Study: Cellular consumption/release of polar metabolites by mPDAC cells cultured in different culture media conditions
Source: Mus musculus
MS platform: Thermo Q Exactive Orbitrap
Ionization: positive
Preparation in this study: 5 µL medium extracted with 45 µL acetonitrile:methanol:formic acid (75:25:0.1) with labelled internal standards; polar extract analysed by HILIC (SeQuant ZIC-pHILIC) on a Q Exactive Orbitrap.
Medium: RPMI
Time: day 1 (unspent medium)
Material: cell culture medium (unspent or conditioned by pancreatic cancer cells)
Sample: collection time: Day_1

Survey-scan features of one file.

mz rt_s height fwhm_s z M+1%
240.167 665 3.2e5 7 - -
232.141 665 2.4e5 7 - -
299.196 665 1.2e5 7 - -
271.190 665 8.7e4 10 - -
318.080 665 7.0e4 7 - -
228.233 665 4.5e4 18 - -
249.046 666 5.5e5 12 - -
288.177 666 5.2e5 11 - -
302.148 666 9.5e4 23 - -
349.213 666 6.2e4 8 - -
183.113 666 6.0e4 22 - -
251.042 666 5.4e4 8 - -
168.069 666 4.2e4 17 - -
523.467 666 4.2e4 7 - -
243.120 668 3.2e5 6 - -
136.043 668 2.4e5 44 - -
271.134 668 1.5e5 13 - -
164.930 668 1.2e5 6 - -
163.098 668 1.2e5 29 - -
287.193 668 7.2e4 6 - -
235.093 668 6.0e4 6 - -
382.973 668 6.0e4 5 - -
190.050 668 5.3e4 23 - -
231.098 668 5.1e4 39 - -
188.092 668 4.7e4 13 - -
226.119 668 4.5e4 10 - -
403.085 669 1.9e5 13 - -
306.132 669 1.6e5 7 - -
212.106 669 1.4e5 13 - -
292.103 669 1.2e5 7 - -
262.907 669 1.0e5 6 - -
260.077 669 8.3e4 7 - -
122.027 669 6.9e4 34 - -
238.059 669 6.8e4 12 - -
284.161 669 4.8e4 19 - -
250.093 670 6.2e4 7 - -
199.170 671 4.0e4 32 - -
212.087 672 6.1e4 21 - -
460.868 674 4.0e4 19 - -
336.895 676 2.4e5 15 - -
358.877 676 2.0e5 21 - -
531.865 676 1.5e5 11 - -
536.821 676 7.7e4 11 - -
414.885 676 6.5e4 17 - -
176.962 676 4.0e4 19 - -
514.838 676 4.0e4 10 - -
438.843 677 3.1e5 12 - -
416.861 677 3.1e5 10 - -
433.888 677 2.7e5 11 - -
353.921 677 1.9e5 16 - -
629.841 677 1.1e5 9 - -
460.825 677 7.8e4 13 - -
557.861 677 5.8e4 15 - -
414.897 677 5.6e4 10 - -
634.797 677 5.5e4 13 - -
671.798 677 5.3e4 15 - -
400.901 677 5.1e4 11 - -
573.821 677 4.9e4 12 - -
578.776 677 4.2e4 16 - -
654.771 679 4.6e4 9 - -
676.752 680 6.2e4 16 - -
256.929 680 4.2e4 16 - -
399.904 680 4.1e4 13 - -
229.095 681 4.7e4 9 - -
371.151 681 4.3e4 24 - -
540.835 681 4.1e4 13 - -
534.857 682 5.0e4 18 - -
478.836 683 1.3e5 29 - -
252.081 683 1.1e5 12 - -
436.880 683 8.4e4 23 - -
278.910 683 5.2e4 22 - -
471.219 685 1.9e5 18 - -
338.902 685 1.0e5 27 - -
232.095 685 4.0e4 12 - -
218.125 686 3.8e5 13 1 7
237.088 687 1.3e5 23 - -
380.859 687 1.1e5 18 - -
192.066 687 6.3e4 30 - -
247.141 689 3.3e5 15 1 11
240.926 689 1.5e5 47 - -
213.088 689 7.4e4 33 - -
245.150 689 4.2e4 36 - -
472.223 691 4.6e4 16 - -
212.085 692 8.8e4 7 - -
458.862 692 5.0e4 19 - -
386.993 692 4.4e4 6 - -
256.082 692 4.0e4 17 - -
244.080 693 3.0e5 12 - -
203.053 693 2.8e5 11 - -
198.098 693 1.2e5 13 - -
295.114 693 5.9e4 11 - -
226.029 693 5.5e4 6 - -
272.126 694 3.0e5 11 - -
262.908 694 1.5e5 52 - -
164.137 694 4.3e4 28 - -
337.235 696 8.7e4 7 - -
238.092 696 4.1e4 12 - -
293.146 697 1.7e5 14 - -
213.094 697 5.5e4 35 - -
398.869 697 5.1e4 10 - -
182.082 697 5.0e4 81 - -
526.433 697 4.1e4 30 - -
300.892 698 1.0e5 45 - -
212.106 698 9.6e4 37 - -
198.113 698 8.2e4 35 - -
338.195 698 7.3e4 10 - -
114.092 698 5.8e4 73 - -
163.076 698 5.3e4 35 - -
274.093 698 5.1e4 54 - -
330.203 698 4.5e4 22 - -
394.353 698 4.3e4 40 - -
134.118 699 4.3e5 24 - -
140.156 699 2.9e5 22 - -
337.224 699 1.3e5 12 - -
597.101 699 1.0e5 18 - -
349.213 699 8.2e4 22 - -
521.114 699 8.1e4 10 - -
247.104 699 7.4e4 13 - -
350.419 699 7.1e4 18 - -
255.131 699 7.0e4 6 - -
424.000 699 6.3e4 10 - -
312.402 699 4.6e4 22 - -
246.207 699 4.5e4 34 - -
680.480 699 4.2e4 54 - -
184.731 699 4.2e4 19 - -
457.131 700 2.6e5 13 - -
301.151 700 1.4e5 17 - -
260.114 700 9.9e4 11 - -
360.884 700 8.5e4 10 - -
335.109 700 7.3e4 8 - -
865.307 700 7.2e4 14 - -
362.173 700 6.3e4 16 - -
257.107 700 6.2e4 8 - -
264.160 700 6.0e4 30 - -
202.125 700 5.2e4 8 - -
506.434 700 5.1e4 16 - -
84.543 700 5.0e4 17 - -
379.128 700 4.5e4 11 - -
189.149 700 4.5e4 23 - -
165.625 700 4.4e4 7 - -
197.556 700 4.2e4 16 - -
382.884 700 4.2e4 14 - -
107.608 700 4.2e4 17 - -
237.907 700 4.0e4 11 - -
519.124 702 4.8e5 16 1 24
84.292 702 4.6e5 17 - -
363.169 702 2.6e5 13 - -
359.155 702 2.1e5 17 - -
481.215 702 1.6e5 14 - -
599.140 702 1.0e5 13 - -
187.119 702 1.0e5 16 - -
250.888 702 6.4e4 11 - -
159.563 702 6.2e4 23 - -
208.134 702 5.4e4 22 - -
523.470 702 5.3e4 19 - -
232.649 702 5.3e4 18 - -
74.852 702 5.2e4 12 - -
216.123 702 5.1e4 26 - -
318.125 702 4.9e4 34 - -
392.288 702 4.7e4 80 - -
192.273 702 4.5e4 20 - -
168.776 702 4.4e4 23 - -
216.328 702 4.3e4 24 - -
119.328 702 4.3e4 19 - -
88.810 702 4.1e4 13 - -
128.709 702 4.1e4 19 - -
415.150 703 1.7e5 17 - -
548.261 703 1.1e5 11 - -
638.272 703 1.0e5 22 - -
70.064 703 8.5e4 14 - -
257.162 703 6.9e4 20 - -
212.150 703 6.9e4 22 - -
523.459 703 6.6e4 13 - -
70.066 703 6.2e4 19 - -
350.414 703 6.0e4 8 - -
159.508 703 5.6e4 17 - -
586.858 703 5.6e4 22 - -
256.782 703 5.5e4 17 - -
222.118 703 5.2e4 19 - -
92.482 703 5.1e4 17 - -
340.961 703 5.1e4 8 - -
341.918 703 5.0e4 30 - -
484.833 703 4.7e4 22 - -
188.496 703 4.6e4 8 - -
239.149 703 4.6e4 7 - -
384.584 703 4.5e4 25 - -
245.125 703 4.5e4 16 - -
149.337 703 4.5e4 17 - -
541.362 703 4.3e4 16 - -
271.362 703 4.1e4 12 - -
211.764 703 4.0e4 18 - -
152.945 703 4.0e4 18 - -
440.150 704 3.5e5 13 - -
337.200 704 3.1e5 14 - -
335.157 704 2.8e5 20 - -
337.241 704 1.3e5 11 - -
159.569 704 1.2e5 4 - -
668.065 704 7.4e4 10 - -
553.963 704 7.1e4 8 - -
217.130 704 6.9e4 20 - -
424.008 704 6.6e4 29 - -
353.167 704 6.3e4 14 - -
159.625 704 5.8e4 22 - -
186.113 704 5.3e4 30 - -
199.170 704 4.8e4 11 - -
133.069 704 4.7e4 19 - -
136.105 704 4.6e4 17 - -
337.229 705 2.0e5 7 - -
337.110 705 1.7e5 11 - -
159.567 705 1.3e5 20 - -
424.119 705 1.1e5 8 - -
518.127 705 1.1e5 14 - -
183.171 705 9.3e4 14 - -
337.133 705 7.1e4 7 - -
662.498 705 6.3e4 29 - -
136.062 705 5.0e4 28 - -
294.444 705 4.5e4 16 - -
337.097 706 9.7e4 10 - -
337.253 706 9.2e4 11 - -
202.108 706 6.1e4 29 - -
246.134 706 5.7e4 104 - -
469.812 706 4.9e4 22 - -
221.040 706 4.7e4 17 - -
294.448 706 4.3e4 30 - -
337.155 708 5.1e5 16 - -
337.218 708 7.6e4 5 - -
337.247 708 7.4e4 14 - -
284.198 708 5.1e4 7 - -
301.164 709 2.4e5 12 - -
138.059 709 2.4e5 36 - -
331.155 709 6.3e4 11 - -
273.109 709 5.2e4 23 - -
100.087 709 4.3e4 76 - -
323.157 710 5.8e5 13 1 17
86.060 710 2.1e5 174 - -
865.324 710 5.8e4 12 - -
275.278 710 4.4e4 11 - -
337.235 711 7.3e4 6 - -
142.123 711 4.7e4 73 - -
300.108 712 2.5e5 14 1 15
608.239 712 9.3e4 16 - -
233.125 714 5.5e5 16 1 10
82.048 714 4.0e4 11 - -
138.055 715 1.3e5 11 - -
183.975 716 1.1e5 75 - -
380.895 716 5.9e4 54 - -
213.124 716 5.4e4 117 - -
203.151 717 1.2e5 18 - -
427.096 717 1.0e5 13 - -
388.159 717 6.7e4 15 - -
74.097 718 3.5e5 145 - -
424.118 718 5.3e4 6 - -
208.128 718 4.5e4 36 - -
211.178 720 3.7e5 16 - -
340.885 720 6.9e4 57 - -
104.067 720 6.4e4 17 - -
147.113 720 4.5e4 46 - -
122.081 720 4.1e4 49 - -
249.120 721 6.5e4 25 - -
287.137 722 1.3e5 13 - -
157.081 723 2.1e5 68 - -
442.148 726 3.9e5 15 1 22
164.930 726 1.9e5 58 - -
202.125 726 9.9e4 12 - -
295.094 726 6.7e4 15 - -
216.688 727 3.4e5 15 - -
300.180 727 1.4e5 16 - -
464.130 727 1.0e5 11 - -
216.186 727 6.1e4 15 - -
404.866 727 5.3e4 41 - -
92.071 727 4.6e4 57 - -
107.100 727 4.1e4 22 - -
142.948 728 2.8e5 71 - -
239.150 728 4.3e4 12 - -
304.162 729 5.0e4 12 - -
315.199 730 2.4e5 13 - -
261.953 730 5.1e4 56 - -
272.118 730 4.1e4 11 - -
147.080 732 4.2e4 15 - -
220.926 733 1.1e5 62 - -
212.106 734 6.4e4 12 - -
300.133 735 1.9e5 16 - -
239.150 735 4.5e4 7 - -
181.140 735 4.0e4 25 - -
499.226 737 2.3e5 18 1 25
402.877 737 6.2e4 42 - -
242.908 737 5.3e4 45 - -
284.198 737 4.3e4 53 - -
291.156 738 1.3e5 24 - -
273.145 738 9.1e4 22 - -
158.174 738 6.8e4 45 - -
318.143 740 6.1e4 16 - -
157.109 741 4.1e4 30 - -
225.124 743 6.9e4 34 - -
195.117 743 6.1e4 15 - -
213.095 743 4.1e4 35 - -
262.125 744 5.7e4 39 - -
157.170 745 6.1e5 68 - -
317.118 745 5.8e4 16 - -
376.143 745 4.1e4 13 - -
633.227 746 5.8e5 12 1 4
377.146 746 4.3e5 15 - -
372.191 746 1.6e5 13 - -
287.137 747 2.9e5 12 - -
655.209 747 1.1e5 11 - -
269.127 747 4.3e4 12 - -
164.129 749 4.7e5 27 1 8
249.156 749 1.0e5 15 - -
632.223 749 7.9e4 13 - -
400.888 750 9.0e4 34 - -
212.106 750 6.1e4 19 - -
168.946 751 5.9e4 28 - -
405.201 751 5.4e4 47 - -
261.122 752 4.3e5 47 - -
302.148 752 8.9e4 38 - -
322.911 754 4.6e4 35 - -
257.223 754 4.1e4 42 - -
272.118 756 1.3e5 16 - -
79.990 756 4.2e4 51 - -
342.203 757 5.3e4 81 - -
257.099 758 4.6e4 11 - -
239.150 758 4.2e4 15 - -
262.898 760 5.3e4 18 - -
318.125 760 5.0e4 13 - -
173.129 760 4.7e4 149 - -
136.043 761 3.6e5 69 - -
189.160 762 1.1e5 23 - -
198.190 763 4.8e5 19 - -
262.889 764 2.4e5 11 - -
164.921 764 2.1e5 18 - -
183.966 764 1.9e5 15 - -
252.978 764 7.7e4 10 - -
137.984 764 5.9e4 17 - -
382.837 764 4.4e4 9 - -
224.992 764 4.0e4 15 - -
257.933 766 1.3e5 10 - -
205.948 766 6.5e4 16 - -
204.914 766 4.2e4 17 - -
142.939 767 2.4e5 16 - -
221.037 768 3.3e5 10 - -
262.064 768 5.9e4 8 - -
250.192 768 4.4e4 29 - -
416.216 769 4.1e4 76 - -
236.056 771 1.2e5 7 - -
310.202 772 4.1e4 28 - -
638.260 773 5.2e4 13 - -
190.958 773 4.2e4 128 - -
335.083 773 4.1e4 7 - -
133.092 774 3.1e5 8 - -
138.108 774 2.2e5 7 - -
157.074 774 5.1e4 19 - -
344.229 774 4.5e4 8 - -
159.562 775 6.4e4 10 - -
138.103 775 4.9e4 19 - -
482.406 775 4.8e4 27 - -
174.186 775 4.0e4 11 - -
281.170 775 4.0e4 16 - -
133.089 777 1.0e5 11 - -
133.106 777 9.6e4 18 - -
229.200 777 9.0e4 75 - -
136.108 777 7.2e4 10 - -
139.120 777 5.6e4 8 - -
182.118 777 5.2e4 25 - -
138.098 777 5.2e4 11 - -
340.349 777 5.1e4 22 - -
159.505 777 4.6e4 29 - -
187.145 777 4.2e4 17 - -
211.170 777 4.1e4 91 - -
133.102 778 3.6e5 18 - -
138.119 778 2.8e5 11 - -
133.083 778 1.6e5 8 - -
138.099 778 1.3e5 7 - -
138.131 778 1.1e5 11 - -
133.110 778 1.1e5 8 - -
217.054 778 6.7e4 17 - -
138.126 778 6.6e4 16 - -
133.079 778 5.5e4 20 - -
238.119 778 5.2e4 50 - -
662.497 778 4.6e4 11 - -
167.082 778 4.5e4 47 - -
218.139 778 4.5e4 18 - -
151.087 778 4.4e4 38 - -
865.325 778 4.0e4 31 - -
70.065 779 3.9e5 14 - -
280.166 779 1.9e5 240 - -
226.181 779 1.0e5 94 - -
262.144 779 9.3e4 116 - -
211.075 779 8.3e4 18 - -
212.105 779 7.9e4 6 - -
200.129 779 6.7e4 68 - -
128.350 779 6.6e4 20 - -
638.270 779 6.3e4 16 - -
210.113 779 5.7e4 59 - -
128.082 779 5.2e4 46 - -
680.480 779 4.8e4 36 - -
198.124 779 4.5e4 12 - -
130.061 779 4.3e4 119 - -
184.134 779 4.2e4 18 - -
131.091 779 4.0e4 12 - -
139.111 780 3.1e5 22 - -
